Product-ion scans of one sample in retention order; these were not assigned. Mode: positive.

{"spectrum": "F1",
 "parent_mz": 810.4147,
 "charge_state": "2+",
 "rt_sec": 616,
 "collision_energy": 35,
 "peak_mz": [308.2349, 439.0862, 456.1469, 538.3381, 555.3796, 665.9678, 666.7808, 671.9194, 679.8025, 680.4977, 681.5394, 722.5678, 723.4240, 727.5667, 728.5211, 736.5688, 737.5691, 788.0325, 789.0369, 793.1240, 793.8743, 794.5812, 801.3566, 802.0798, 994.4051, 995.4846, 1065.3782, 1066.4332, 1067.4790, 1164.4231, 1165.3958, 1166.5596, 1221.4507, 1222.4543, 1223.4746, 1358.5790],
 "I": [2, 2, 2, 2, 2, 9, 5, 1, 30, 31, 3, 12, 2, 5, 2, 100, 19, 19, 4, 5, 3, 2, 4, 12, 3, 2, 8, 5, 2, 20, 10, 5, 6, 6, 2, 2]}

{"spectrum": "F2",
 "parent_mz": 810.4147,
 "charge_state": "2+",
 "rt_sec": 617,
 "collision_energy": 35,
 "peak_mz": [308.1843, 439.1912, 456.2527, 538.1300, 626.3125, 665.7910, 666.5578, 679.8958, 680.5549, 681.4703, 722.6711, 723.4756, 728.0922, 736.3260, 737.0736, 780.1402, 787.7997, 788.5679, 789.5263, 793.2586, 794.0610, 801.7770, 802.5449, 994.3815, 995.3474, 1065.4297, 1066.4600, 1067.4579, 1136.5372, 1164.4587, 1165.5369, 1166.5408, 1221.4685, 1222.5129, 1223.5266, 1358.5870],
 "I": [5, 3, 4, 3, 2, 9, 9, 47, 38, 5, 19, 3, 4, 78, 100, 2, 14, 13, 4, 6, 5, 41, 11, 5, 4, 12, 6, 3, 2, 31, 20, 5, 11, 9, 4, 2]}

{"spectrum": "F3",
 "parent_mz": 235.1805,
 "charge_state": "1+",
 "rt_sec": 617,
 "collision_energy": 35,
 "peak_mz": [86.0899, 87.1186, 151.0235, 166.0603, 194.9978, 218.1638, 221.1599],
 "I": [100, 54, 5, 35, 1, 3, 1]}

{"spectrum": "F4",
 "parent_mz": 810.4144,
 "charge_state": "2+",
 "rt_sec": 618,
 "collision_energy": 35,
 "peak_mz": [308.1712, 439.1276, 456.2285, 538.3518, 555.2706, 626.2079, 666.0662, 667.0096, 679.8073, 680.6088, 722.6320, 723.6372, 727.8030, 728.6088, 736.3316, 737.1460, 780.5956, 788.1011, 789.1199, 793.1224, 793.9702, 794.9655, 801.9803, 994.3854, 995.3560, 1065.4994, 1066.4553, 1067.4268, 1164.4562, 1165.5205, 1166.5212, 1167.4702, 1221.4745, 1222.5183, 1223.5396, 1359.4835],
 "I": [4, 3, 3, 4, 2, 2, 22, 6, 43, 55, 24, 7, 6, 2, 100, 99, 2, 26, 8, 10, 4, 2, 24, 8, 5, 16, 9, 2, 32, 20, 8, 2, 12, 9, 3, 2]}

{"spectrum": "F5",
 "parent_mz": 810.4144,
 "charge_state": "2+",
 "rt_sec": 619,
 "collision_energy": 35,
 "peak_mz": [308.2147, 439.1328, 456.2039, 538.3986, 555.2145, 609.2623, 666.1349, 667.0616, 679.8397, 680.5673, 681.5923, 722.3795, 722.9925, 723.7314, 727.8025, 736.5475, 737.5259, 738.5043, 788.1331, 789.1265, 792.7782, 793.5664, 794.3884, 801.9309, 802.9781, 994.3715, 995.4079, 1065.4445, 1066.4425, 1067.4220, 1164.4674, 1165.4708, 1166.5430, 1221.4497, 1222.4656, 1223.5068],
 "I": [3, 2, 2, 2, 1, 2, 12, 3, 31, 26, 4, 6, 5, 2, 2, 100, 23, 2, 18, 3, 3, 4, 2, 31, 2, 5, 3, 8, 5, 2, 22, 13, 4, 8, 5, 2]}

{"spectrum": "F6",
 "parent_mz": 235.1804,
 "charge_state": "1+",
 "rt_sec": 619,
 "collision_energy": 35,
 "peak_mz": [86.0777, 87.0893, 151.0477, 166.1322, 194.9341, 208.1098, 218.0679, 221.1886],
 "I": [100, 52, 5, 35, 1, 1, 3, 2]}

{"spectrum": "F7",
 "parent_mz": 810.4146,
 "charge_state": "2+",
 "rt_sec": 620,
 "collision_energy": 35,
 "peak_mz": [308.1564, 456.3069, 538.2816, 555.3494, 626.2580, 665.8361, 666.5552, 679.7977, 680.5174, 681.5638, 722.6422, 723.6501, 727.9562, 728.9970, 736.5648, 737.5621, 788.0976, 789.0993, 793.2023, 793.8290, 794.5764, 801.8160, 994.4106, 995.4631, 1065.4688, 1066.4407, 1067.4492, 1136.3748, 1164.4370, 1165.5063, 1166.4719, 1221.4666, 1222.5183, 1223.4407, 1358.6000, 1359.6010],
 "I": [3, 2, 3, 2, 1, 8, 9, 23, 34, 3, 12, 3, 6, 2, 100, 17, 16, 4, 6, 2, 1, 14, 5, 1, 9, 4, 1, 1, 19, 10, 4, 8, 5, 2, 1, 1]}

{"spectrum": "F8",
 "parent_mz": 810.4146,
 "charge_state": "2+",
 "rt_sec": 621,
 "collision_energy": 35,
 "peak_mz": [308.2949, 439.2778, 456.1807, 538.3445, 555.2678, 666.1013, 666.9188, 671.6096, 680.0558, 681.0751, 722.6367, 723.6642, 727.7516, 728.5010, 736.6174, 737.6538, 788.1878, 789.2514, 792.7689, 793.6412, 795.3036, 801.8220, 802.5093, 994.4127, 995.4379, 1065.4646, 1066.4707, 1067.4523, 1164.4979, 1165.4773, 1166.5287, 1221.5533, 1222.5709, 1223.5127, 1358.5366, 1359.5791],
 "I": [3, 2, 2, 2, 2, 11, 3, 1, 44, 12, 10, 2, 3, 2, 100, 19, 15, 3, 2, 6, 1, 22, 6, 4, 2, 7, 4, 1, 17, 11, 3, 6, 4, 2, 1, 1]}

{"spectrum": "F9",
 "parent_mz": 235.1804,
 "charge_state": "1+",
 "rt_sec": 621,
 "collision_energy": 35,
 "peak_mz": [86.0886, 87.0706, 151.0084, 166.0480, 218.0739, 221.2428],
 "I": [100, 41, 3, 27, 2, 1]}

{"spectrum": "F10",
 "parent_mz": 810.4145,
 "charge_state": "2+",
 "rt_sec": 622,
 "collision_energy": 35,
 "peak_mz": [308.2371, 439.1317, 456.2075, 538.3717, 609.1880, 626.3551, 666.1500, 666.9844, 671.7673, 680.0805, 680.9970, 682.1210, 722.4179, 723.0831, 727.5810, 728.5455, 736.3625, 737.1080, 787.7925, 788.6059, 793.3398, 794.0864, 801.7579, 802.4393, 994.3437, 995.4045, 1065.3871, 1066.4937, 1136.5641, 1164.4731, 1165.4857, 1166.4867, 1221.5183, 1222.5862, 1223.6998, 1358.5769],
 "I": [4, 3, 4, 2, 2, 3, 20, 6, 3, 88, 18, 3, 9, 14, 6, 2, 100, 89, 18, 12, 8, 6, 19, 2, 9, 3, 12, 6, 2, 32, 17, 8, 13, 9, 3, 2]}

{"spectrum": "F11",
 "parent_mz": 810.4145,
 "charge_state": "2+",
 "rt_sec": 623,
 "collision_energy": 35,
 "peak_mz": [308.1649, 439.2386, 456.2433, 538.1838, 555.2474, 609.2822, 666.1748, 680.0634, 680.8898, 681.5988, 722.3535, 723.1331, 727.4860, 728.4771, 736.3420, 737.1230, 738.5051, 780.3329, 788.1882, 789.0483, 792.8123, 793.6599, 794.5097, 801.3666, 802.0472, 994.3250, 995.3871, 1065.4421, 1066.4587, 1067.4062, 1164.4141, 1165.4557, 1166.5425, 1221.5286, 1222.4098, 1223.4713],
 "I": [5, 3, 4, 3, 3, 2, 27, 82, 11, 7, 11, 17, 5, 4, 97, 100, 2, 3, 20, 5, 3, 7, 3, 7, 47, 7, 5, 13, 7, 3, 31, 17, 8, 10, 7, 3]}

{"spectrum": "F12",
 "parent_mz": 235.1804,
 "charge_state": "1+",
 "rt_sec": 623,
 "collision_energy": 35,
 "peak_mz": [86.0477, 87.0961, 151.0576, 166.0921, 195.0813, 218.0630, 221.1275],
 "I": [100, 52, 3, 33, 1, 3, 1]}

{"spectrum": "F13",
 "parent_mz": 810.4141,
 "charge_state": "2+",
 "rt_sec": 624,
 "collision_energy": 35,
 "peak_mz": [308.2490, 438.9152, 456.2468, 538.2823, 609.2421, 626.3311, 666.0878, 667.0916, 680.1054, 681.0920, 682.1481, 722.3854, 723.0381, 727.5026, 728.1052, 736.5629, 737.4863, 780.1763, 788.0920, 789.1861, 792.7744, 793.6171, 801.7850, 802.5898, 994.3908, 995.3849, 1065.4185, 1066.5383, 1164.4312, 1165.5470, 1166.5652, 1221.4724, 1222.5757, 1224.5571, 1358.4648, 1359.5566],
 "I": [2, 1, 2, 1, 1, 2, 14, 4, 51, 9, 1, 5, 9, 3, 3, 100, 19, 1, 16, 3, 3, 6, 14, 2, 4, 3, 7, 6, 19, 12, 4, 7, 6, 1, 1, 1]}

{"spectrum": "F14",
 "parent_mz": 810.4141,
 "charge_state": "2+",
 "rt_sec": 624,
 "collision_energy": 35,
 "peak_mz": [308.2382, 439.2549, 456.2809, 533.3589, 538.4198, 609.3695, 666.1066, 667.0073, 680.1155, 681.0865, 713.9565, 722.3251, 722.9791, 723.6674, 727.6834, 736.2981, 737.1055, 780.3806, 787.8080, 788.5966, 793.1835, 794.0299, 801.8000, 802.5528, 994.3980, 995.3542, 1065.4773, 1066.4623, 1067.3921, 1136.4932, 1164.4336, 1165.5247, 1166.5701, 1221.5033, 1222.4525, 1223.5271],
 "I": [3, 2, 4, 2, 2, 2, 18, 5, 79, 14, 2, 11, 9, 5, 3, 81, 100, 2, 12, 14, 9, 7, 40, 9, 8, 4, 12, 5, 2, 2, 27, 20, 5, 13, 7, 4]}

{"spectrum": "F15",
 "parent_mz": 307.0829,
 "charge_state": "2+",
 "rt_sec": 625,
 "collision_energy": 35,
 "peak_mz": [130.0163, 162.0981, 179.0329, 211.0930, 231.1658, 235.0495, 242.7130, 246.5153, 257.0735, 260.8997, 265.0815, 269.6062, 275.5927, 276.2248, 288.0417, 289.0326, 298.5954, 355.0789, 356.0757, 381.0085, 409.0507, 466.1207, 484.0711, 485.2057, 537.5482, 538.2180],
 "I": [76, 1, 3, 1, 4, 2, 23, 2, 1, 3, 1, 26, 32, 2, 1, 4, 83, 100, 1, 6, 10, 3, 55, 1, 2, 13]}

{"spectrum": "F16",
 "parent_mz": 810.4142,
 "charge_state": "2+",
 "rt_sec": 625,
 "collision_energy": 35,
 "peak_mz": [308.3217, 439.2228, 456.1730, 538.2782, 555.2293, 666.0574, 667.1131, 679.7762, 680.5256, 681.3517, 722.4140, 723.1458, 727.4677, 728.1672, 736.5911, 737.5697, 780.3956, 787.8664, 788.6454, 792.7868, 793.4109, 794.1533, 801.8194, 802.4980, 994.4226, 995.4367, 1065.4333, 1066.4202, 1067.4001, 1164.4448, 1165.4482, 1166.5610, 1221.5020, 1222.5352, 1223.5544, 1358.5347],
 "I": [3, 2, 3, 2, 1, 13, 5, 30, 30, 3, 8, 10, 1, 3, 100, 21, 2, 11, 9, 2, 5, 4, 14, 2, 5, 2, 9, 4, 2, 19, 14, 4, 8, 6, 2, 1]}

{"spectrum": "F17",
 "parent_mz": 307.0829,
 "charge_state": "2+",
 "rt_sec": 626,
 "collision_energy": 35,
 "peak_mz": [130.0887, 131.1337, 201.9874, 211.1309, 231.0742, 235.1493, 242.6024, 243.2744, 244.1202, 245.0551, 260.7820, 264.9854, 265.9261, 269.7194, 270.7283, 275.6596, 276.6771, 280.0505, 288.2906, 289.0509, 290.0369, 290.8253, 298.5860, 299.3774, 355.0789, 356.0630, 357.0601, 380.9099, 409.0786, 411.2138, 466.1218, 484.1089, 485.0700, 486.1987, 538.1059, 539.2690],
 "I": [89, 5, 4, 2, 3, 4, 20, 14, 9, 3, 5, 2, 7, 33, 3, 42, 5, 10, 2, 4, 2, 2, 63, 20, 100, 16, 8, 6, 13, 3, 2, 47, 8, 5, 13, 2]}

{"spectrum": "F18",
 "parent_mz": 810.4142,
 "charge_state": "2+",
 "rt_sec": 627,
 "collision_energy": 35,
 "peak_mz": [308.1603, 439.1855, 456.1771, 538.3075, 555.2564, 665.7620, 666.5244, 672.1185, 679.8464, 680.4997, 681.4549, 722.7130, 723.4538, 727.7653, 736.7006, 737.5414, 780.1949, 787.8385, 788.5775, 793.2200, 793.8980, 794.7227, 801.7904, 802.5170, 994.3951, 995.4412, 1065.4155, 1066.5121, 1067.5173, 1164.4749, 1165.4840, 1166.4907, 1221.4341, 1222.4812, 1223.5714, 1359.4767],
 "I": [3, 2, 2, 2, 2, 6, 13, 2, 23, 42, 2, 11, 4, 2, 100, 22, 2, 4, 17, 3, 3, 1, 29, 34, 4, 3, 8, 7, 1, 16, 19, 5, 6, 8, 2, 2]}

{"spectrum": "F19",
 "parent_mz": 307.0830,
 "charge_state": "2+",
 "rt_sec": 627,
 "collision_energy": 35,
 "peak_mz": [130.0301, 131.0983, 162.1116, 177.0197, 179.2342, 201.9811, 209.1588, 231.1369, 242.7685, 244.0189, 245.0908, 246.7925, 260.8572, 264.8629, 265.9861, 269.7763, 275.6921, 276.7637, 280.0752, 288.0526, 289.3035, 290.2370, 298.5645, 299.3153, 355.0443, 356.0634, 357.1501, 381.1015, 409.0793, 410.1805, 411.1275, 484.0770, 485.1325, 486.1840, 538.1835, 539.2303],
 "I": [84, 4, 2, 2, 2, 2, 2, 3, 31, 10, 2, 2, 4, 2, 5, 34, 39, 4, 7, 2, 3, 2, 60, 22, 100, 14, 7, 5, 12, 3, 2, 48, 9, 6, 10, 3]}

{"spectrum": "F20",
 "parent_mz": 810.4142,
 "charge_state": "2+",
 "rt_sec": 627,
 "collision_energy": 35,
 "peak_mz": [308.2672, 439.0905, 456.2392, 538.0983, 555.1996, 626.3698, 657.8904, 666.1339, 667.0729, 671.1523, 680.0903, 681.0705, 722.5884, 723.5526, 727.4354, 728.0601, 736.5755, 737.5663, 780.2595, 788.0746, 789.0596, 793.1721, 794.2238, 795.0682, 801.8028, 994.4872, 995.3880, 1065.4462, 1066.4934, 1067.4924, 1164.4757, 1165.5557, 1166.4954, 1221.4844, 1222.5547, 1223.5681],
 "I": [3, 1, 2, 2, 1, 2, 1, 13, 3, 1, 52, 9, 12, 3, 2, 3, 100, 19, 2, 16, 4, 6, 3, 1, 13, 4, 3, 9, 5, 1, 18, 12, 3, 9, 4, 1]}

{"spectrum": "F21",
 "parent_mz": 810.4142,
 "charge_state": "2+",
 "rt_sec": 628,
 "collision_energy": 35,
 "peak_mz": [308.2543, 439.2260, 456.2259, 538.2687, 626.3430, 665.7941, 666.5577, 679.8291, 680.5217, 681.5090, 722.7315, 723.6448, 727.7823, 728.6058, 736.3625, 737.0519, 780.3811, 788.1997, 789.0768, 793.6027, 794.5790, 801.8244, 802.5543, 994.4431, 995.4019, 1065.5034, 1066.4729, 1067.5386, 1136.4731, 1164.4669, 1165.4939, 1166.5624, 1221.6211, 1222.6035, 1223.5559, 1359.5287],
 "I": [3, 2, 3, 2, 2, 8, 15, 32, 52, 2, 19, 3, 3, 3, 55, 100, 2, 20, 7, 7, 2, 48, 31, 5, 5, 10, 7, 2, 2, 22, 22, 5, 8, 10, 3, 2]}

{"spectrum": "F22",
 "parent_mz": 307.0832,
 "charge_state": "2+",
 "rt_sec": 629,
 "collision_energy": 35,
 "peak_mz": [130.0555, 131.1133, 162.1819, 179.1174, 202.0521, 231.0529, 234.8925, 242.7461, 244.0431, 245.2162, 261.0166, 266.0794, 269.5779, 270.3229, 275.7415, 276.7513, 279.9761, 288.2778, 289.0786, 290.1063, 298.6920, 299.6833, 355.0663, 356.0580, 357.0707, 381.0378, 409.1443, 410.0985, 411.0391, 466.0735, 484.0502, 485.1137, 486.1687, 538.2127, 539.1461, 540.0509],
 "I": [94, 6, 2, 3, 1, 3, 2, 30, 8, 2, 4, 3, 25, 10, 46, 5, 5, 2, 1, 2, 79, 6, 100, 15, 8, 6, 12, 2, 1, 3, 50, 10, 6, 9, 3, 2]}

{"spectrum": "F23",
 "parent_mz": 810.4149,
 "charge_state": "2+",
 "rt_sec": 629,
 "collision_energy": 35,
 "peak_mz": [308.2048, 456.2191, 538.2121, 555.2336, 657.4912, 666.0833, 667.0002, 679.7663, 680.3912, 681.0200, 722.5743, 723.5648, 727.2118, 728.0898, 736.5699, 737.5556, 787.9017, 788.5508, 789.5654, 793.1931, 794.1666, 801.4000, 802.0242, 994.3823, 995.4543, 1065.4771, 1066.4844, 1067.5020, 1164.4919, 1165.5775, 1166.5256, 1167.4281, 1221.4983, 1222.5586, 1223.6261, 1358.5963],
 "I": [3, 3, 2, 2, 1, 14, 3, 29, 22, 11, 13, 3, 2, 4, 100, 20, 8, 8, 2, 6, 3, 5, 9, 5, 3, 8, 5, 1, 20, 13, 3, 1, 8, 6, 2, 2]}

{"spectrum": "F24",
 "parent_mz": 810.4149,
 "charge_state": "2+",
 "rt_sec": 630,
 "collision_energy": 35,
 "peak_mz": [308.1585, 439.3885, 456.2577, 538.2429, 555.3633, 666.1635, 667.0688, 680.1304, 680.9910, 722.3300, 723.0854, 727.8931, 728.7808, 736.3134, 737.0208, 780.4244, 788.2383, 788.9174, 793.2949, 794.0606, 795.2810, 801.7696, 802.6118, 994.3735, 995.3752, 1065.4033, 1066.4414, 1067.4746, 1164.5039, 1165.5005, 1166.5120, 1221.5754, 1222.5879, 1223.5240, 1358.6311, 1359.6086],
 "I": [3, 1, 3, 3, 1, 15, 3, 66, 13, 6, 10, 4, 2, 33, 100, 2, 12, 4, 3, 6, 1, 33, 36, 6, 3, 9, 8, 2, 20, 19, 6, 7, 9, 2, 2, 2]}

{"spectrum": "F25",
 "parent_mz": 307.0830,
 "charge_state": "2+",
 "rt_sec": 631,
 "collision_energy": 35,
 "peak_mz": [130.0949, 131.0716, 177.1625, 179.0566, 231.1469, 233.0923, 235.2586, 242.7055, 243.8316, 245.2406, 246.5787, 260.5098, 261.1638, 265.8846, 269.7502, 270.6547, 275.6917, 276.6740, 280.0457, 288.1234, 290.4444, 298.7008, 299.6468, 355.0638, 356.0676, 357.1864, 381.0150, 409.0847, 410.0904, 466.1586, 467.0941, 484.0747, 485.1609, 486.1137, 538.1470, 539.2341],
 "I": [95, 5, 1, 3, 3, 2, 2, 28, 9, 2, 1, 1, 2, 3, 31, 3, 49, 4, 4, 1, 2, 87, 7, 100, 16, 13, 6, 14, 2, 4, 2, 48, 11, 6, 14, 3]}

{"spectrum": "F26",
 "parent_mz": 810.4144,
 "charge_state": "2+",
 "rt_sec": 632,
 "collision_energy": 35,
 "peak_mz": [308.1829, 421.3306, 456.2165, 538.4125, 555.2603, 626.3210, 666.0612, 667.0488, 680.0612, 681.0280, 682.0045, 691.1843, 722.5972, 723.6358, 727.7472, 728.6797, 736.5859, 737.5524, 780.3765, 788.0815, 789.0426, 793.2643, 793.9112, 801.8056, 802.4790, 994.5154, 995.4234, 1065.4790, 1066.4248, 1164.3929, 1165.5171, 1166.5894, 1221.4651, 1222.5972, 1358.3983, 1359.6849],
 "I": [3, 2, 3, 2, 2, 1, 13, 2, 46, 13, 1, 1, 10, 2, 3, 2, 100, 24, 2, 16, 4, 6, 2, 24, 5, 4, 2, 8, 5, 16, 12, 3, 8, 5, 2, 2]}

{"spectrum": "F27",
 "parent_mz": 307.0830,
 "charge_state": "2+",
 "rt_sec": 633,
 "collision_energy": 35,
 "peak_mz": [130.0449, 131.1441, 177.2245, 179.0808, 231.1689, 235.0240, 242.6212, 243.2249, 244.1373, 245.2261, 246.8123, 260.4944, 261.1325, 266.0804, 269.6845, 270.7080, 275.7245, 276.5868, 278.7823, 280.0559, 288.5518, 290.1913, 298.6860, 299.7457, 355.0398, 356.0781, 357.1769, 381.0824, 409.0521, 410.0710, 466.1651, 484.0435, 485.1004, 486.2232, 538.1050, 539.2110],
 "I": [96, 5, 2, 3, 3, 2, 24, 14, 4, 1, 1, 1, 1, 3, 32, 2, 46, 8, 2, 3, 2, 2, 77, 8, 100, 16, 9, 6, 11, 3, 3, 52, 10, 6, 15, 2]}

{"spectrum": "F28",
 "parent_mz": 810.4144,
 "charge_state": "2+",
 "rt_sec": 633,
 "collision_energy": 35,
 "peak_mz": [308.2266, 456.2894, 538.2462, 555.3690, 626.3484, 666.0849, 667.0413, 679.7827, 680.4112, 681.0564, 722.6592, 723.5792, 727.6700, 728.5479, 736.3819, 737.0441, 738.0474, 780.4000, 788.1396, 788.9883, 793.1639, 793.7943, 794.5260, 801.2958, 801.9390, 994.3925, 995.4749, 1065.4828, 1066.4686, 1164.4253, 1165.4656, 1166.5062, 1221.4995, 1222.4675, 1223.5970, 1358.7494],
 "I": [4, 3, 4, 3, 3, 22, 5, 44, 37, 13, 19, 4, 5, 5, 100, 84, 7, 4, 28, 7, 7, 5, 3, 3, 21, 6, 4, 16, 7, 28, 19, 8, 10, 9, 3, 3]}

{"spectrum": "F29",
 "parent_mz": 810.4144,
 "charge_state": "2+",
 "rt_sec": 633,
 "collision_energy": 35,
 "peak_mz": [308.2765, 439.1904, 456.2300, 538.3687, 555.2357, 666.0949, 666.9075, 671.3453, 680.0948, 681.0947, 722.5975, 723.5501, 727.6303, 728.6160, 736.4016, 737.1442, 788.1075, 788.9932, 792.9103, 793.6124, 794.4325, 801.3624, 801.9799, 994.3400, 995.3349, 1065.4165, 1066.4333, 1067.4001, 1136.4326, 1164.4565, 1165.5079, 1166.6240, 1221.5078, 1222.4867, 1223.5952, 1358.6753],
 "I": [4, 2, 3, 2, 2, 19, 5, 2, 76, 19, 19, 6, 6, 3, 99, 100, 28, 6, 4, 7, 3, 6, 39, 6, 4, 12, 6, 3, 2, 28, 18, 4, 11, 8, 3, 2]}

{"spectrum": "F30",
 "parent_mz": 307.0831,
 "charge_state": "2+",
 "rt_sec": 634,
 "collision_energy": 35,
 "peak_mz": [130.1047, 131.0457, 161.9965, 177.0152, 179.0318, 202.0387, 209.1749, 231.1502, 235.1297, 242.7716, 244.0712, 245.2091, 257.1407, 260.9210, 266.0005, 269.7373, 270.7014, 275.7750, 280.1096, 290.1188, 298.5687, 299.3927, 355.0565, 356.1011, 357.1356, 380.9906, 409.0857, 410.0561, 466.0396, 467.1134, 484.0656, 485.1254, 486.1504, 538.0721, 539.1146, 540.1544],
 "I": [92, 5, 2, 2, 3, 2, 2, 4, 2, 34, 5, 2, 1, 4, 2, 31, 4, 51, 3, 1, 70, 22, 100, 16, 10, 7, 15, 4, 4, 1, 53, 11, 5, 13, 3, 2]}

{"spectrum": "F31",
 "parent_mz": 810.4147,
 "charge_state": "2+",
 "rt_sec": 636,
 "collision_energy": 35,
 "peak_mz": [308.2384, 421.1910, 439.1830, 456.2791, 538.3886, 657.5988, 666.1031, 666.9580, 671.9375, 679.8157, 680.4586, 681.4523, 722.7389, 723.4973, 728.2658, 736.6598, 737.4785, 788.4441, 793.1844, 794.0215, 801.8210, 802.4630, 994.4158, 995.4439, 1065.4573, 1066.4214, 1067.4873, 1136.5510, 1164.4147, 1165.5084, 1166.5316, 1221.4551, 1222.5566, 1223.7217, 1358.5879, 1359.5472],
 "I": [3, 1, 2, 3, 1, 1, 15, 3, 1, 21, 46, 2, 12, 4, 3, 100, 24, 19, 4, 5, 29, 34, 4, 4, 8, 7, 2, 1, 16, 19, 5, 6, 9, 2, 2, 1]}

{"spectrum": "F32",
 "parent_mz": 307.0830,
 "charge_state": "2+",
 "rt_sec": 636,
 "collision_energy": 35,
 "peak_mz": [130.0359, 131.1169, 162.1490, 179.1796, 209.1211, 219.5768, 231.2027, 235.0869, 242.7524, 243.8753, 245.1935, 260.7847, 265.9332, 266.9420, 269.7611, 275.6646, 276.6447, 280.1041, 288.1089, 289.2852, 290.1584, 298.7382, 299.7171, 355.0883, 355.9996, 357.1554, 380.8929, 409.0995, 410.2491, 465.7148, 484.0610, 485.0777, 486.1679, 538.1340, 539.2264, 540.2518],
 "I": [93, 4, 2, 4, 1, 1, 3, 2, 29, 7, 1, 2, 2, 2, 37, 46, 5, 6, 2, 2, 2, 90, 8, 100, 14, 8, 5, 15, 3, 1, 49, 13, 5, 13, 4, 2]}

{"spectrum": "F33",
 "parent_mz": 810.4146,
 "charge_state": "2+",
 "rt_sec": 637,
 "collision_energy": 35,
 "peak_mz": [308.2429, 456.2492, 538.3791, 555.3781, 626.4258, 665.8785, 666.5660, 667.5759, 671.6883, 680.0468, 681.0376, 722.3227, 723.1039, 727.9504, 736.3699, 737.0718, 738.0473, 739.1489, 788.0611, 789.0803, 792.9790, 793.6159, 801.8790, 994.4089, 995.2690, 1065.4750, 1066.4144, 1067.3198, 1164.4395, 1165.4774, 1166.4178, 1167.3650, 1221.4631, 1222.5680, 1223.4949, 1358.5061],
 "I": [6, 5, 4, 3, 2, 14, 10, 2, 4, 87, 17, 9, 17, 4, 100, 93, 10, 2, 21, 8, 5, 5, 23, 7, 3, 14, 8, 3, 32, 18, 7, 2, 12, 10, 4, 2]}

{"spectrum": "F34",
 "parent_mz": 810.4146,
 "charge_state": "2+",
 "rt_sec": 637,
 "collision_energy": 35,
 "peak_mz": [308.2189, 456.2177, 538.3942, 555.3527, 666.1199, 667.0390, 679.8351, 680.6411, 682.0330, 722.6284, 723.5899, 728.1284, 729.0438, 736.5749, 737.5695, 738.5764, 780.5847, 787.7923, 788.6004, 792.7275, 793.5536, 801.7723, 802.5549, 994.3515, 995.4353, 1065.4224, 1066.4490, 1067.5167, 1136.5356, 1164.4634, 1165.5383, 1166.5265, 1221.5048, 1222.4735, 1223.5552, 1358.6686],
 "I": [2, 3, 1, 1, 12, 4, 31, 30, 2, 12, 3, 3, 1, 100, 17, 1, 1, 10, 11, 2, 7, 27, 6, 5, 2, 9, 4, 2, 1, 19, 11, 5, 8, 6, 3, 1]}

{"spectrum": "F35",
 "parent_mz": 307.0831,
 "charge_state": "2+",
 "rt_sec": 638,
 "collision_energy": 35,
 "peak_mz": [130.0195, 131.1621, 179.0694, 202.1135, 209.0613, 211.0363, 231.1096, 242.7719, 243.9821, 245.1324, 260.8867, 266.0586, 269.6328, 270.3987, 275.6272, 276.3723, 278.8717, 280.0367, 288.0808, 289.2674, 298.5563, 299.4051, 355.0874, 356.1282, 357.1119, 380.9622, 382.0334, 409.0757, 410.1828, 465.9998, 484.1115, 485.1306, 486.2084, 538.0877, 539.1550, 540.1633],
 "I": [98, 5, 3, 2, 3, 2, 3, 33, 9, 2, 3, 4, 30, 9, 41, 10, 2, 6, 2, 2, 78, 18, 100, 13, 8, 6, 2, 15, 2, 2, 51, 10, 4, 14, 3, 3]}

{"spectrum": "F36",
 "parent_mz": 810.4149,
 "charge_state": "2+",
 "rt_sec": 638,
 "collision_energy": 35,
 "peak_mz": [308.1965, 439.3447, 456.1949, 538.3286, 555.4305, 665.8572, 666.5851, 671.0910, 679.8190, 680.4999, 681.5200, 722.5544, 723.5910, 728.0828, 736.5693, 737.5683, 780.2017, 787.8279, 788.5005, 792.7982, 793.3986, 794.2304, 801.7453, 802.5123, 994.3674, 995.4465, 1065.4004, 1066.4802, 1164.4729, 1165.4531, 1166.4939, 1221.4995, 1222.4751, 1223.4150, 1358.4741, 1359.3368],
 "I": [3, 2, 3, 2, 2, 8, 8, 2, 31, 32, 4, 12, 4, 4, 100, 17, 1, 8, 11, 3, 4, 3, 14, 2, 4, 3, 7, 6, 20, 11, 4, 7, 7, 2, 2, 1]}

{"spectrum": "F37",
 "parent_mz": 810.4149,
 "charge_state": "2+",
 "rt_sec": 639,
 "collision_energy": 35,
 "peak_mz": [308.1696, 439.1680, 456.3210, 538.1730, 555.3246, 609.3690, 665.7816, 666.5751, 671.1873, 679.4510, 680.3391, 722.7531, 723.5515, 728.0898, 736.6896, 737.4697, 788.2810, 789.0287, 793.5538, 794.4937, 801.8422, 802.4724, 994.4014, 995.3922, 1065.4612, 1066.4167, 1067.5651, 1137.4609, 1164.4636, 1165.4775, 1166.4736, 1221.5095, 1222.5159, 1223.6053, 1358.5682, 1359.6005],
 "I": [3, 2, 2, 2, 1, 2, 6, 11, 1, 2, 70, 12, 3, 4, 100, 23, 16, 4, 4, 2, 25, 32, 3, 3, 6, 6, 2, 1, 16, 18, 6, 6, 7, 3, 1, 2]}

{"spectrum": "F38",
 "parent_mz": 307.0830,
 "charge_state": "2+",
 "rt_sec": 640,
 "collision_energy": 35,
 "peak_mz": [130.0459, 131.1042, 162.0664, 177.1623, 178.9685, 202.0401, 231.0499, 242.7479, 244.0147, 245.0539, 246.6494, 260.6068, 265.2995, 266.0253, 269.6980, 270.7334, 275.7034, 276.6389, 280.0876, 288.1687, 289.1183, 289.9948, 298.5647, 299.2867, 355.0503, 356.1119, 357.1354, 381.0133, 409.0523, 410.1624, 466.0894, 484.0997, 485.1861, 486.1971, 538.1367, 539.1658],
 "I": [93, 3, 2, 2, 4, 2, 4, 29, 8, 2, 3, 2, 2, 5, 29, 3, 44, 5, 6, 2, 3, 2, 65, 24, 100, 15, 9, 6, 16, 2, 2, 51, 10, 6, 12, 4]}

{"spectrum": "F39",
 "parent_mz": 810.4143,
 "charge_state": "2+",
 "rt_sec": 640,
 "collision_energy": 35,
 "peak_mz": [308.2269, 421.4086, 439.2280, 456.2857, 538.3976, 555.2620, 626.2346, 666.1343, 667.1224, 679.8806, 680.5389, 681.4579, 722.3679, 723.0884, 727.6611, 728.5206, 736.4606, 737.1262, 738.0310, 787.9243, 788.5366, 793.1939, 794.0967, 801.8199, 802.6247, 994.4173, 995.4719, 1065.4113, 1066.4995, 1164.4421, 1165.4862, 1166.5032, 1221.4955, 1222.5629, 1223.5658, 1359.5530],
 "I": [3, 2, 2, 2, 2, 2, 2, 19, 4, 44, 40, 5, 9, 12, 5, 3, 100, 69, 5, 13, 13, 10, 4, 14, 2, 6, 2, 12, 7, 27, 16, 6, 11, 8, 2, 2]}

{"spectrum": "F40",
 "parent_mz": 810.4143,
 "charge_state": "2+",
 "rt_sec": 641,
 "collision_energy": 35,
 "peak_mz": [308.1838, 439.2440, 456.2203, 538.3442, 555.2938, 626.3184, 666.1542, 666.9771, 679.8099, 680.5204, 681.6063, 722.3469, 723.0887, 727.7447, 728.5069, 736.6533, 737.4938, 780.4290, 788.1473, 788.9464, 793.2003, 794.1010, 801.8227, 802.5101, 994.4107, 995.4769, 1065.4167, 1066.4419, 1067.5511, 1164.4255, 1165.4789, 1166.5161, 1221.5238, 1222.5579, 1223.5078, 1358.6200],
 "I": [3, 1, 2, 1, 2, 1, 14, 2, 24, 37, 2, 6, 12, 2, 1, 100, 16, 1, 13, 5, 4, 3, 37, 20, 4, 3, 8, 5, 2, 19, 15, 4, 8, 6, 2, 1]}

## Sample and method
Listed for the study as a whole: Jatropha curcas, blank sample
Acquired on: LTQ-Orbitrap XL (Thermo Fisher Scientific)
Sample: dev stage: stage 2; tissue: fruit; organism: Jatropha curcas; isolate: KDRI2022_SE15_JC0002
Data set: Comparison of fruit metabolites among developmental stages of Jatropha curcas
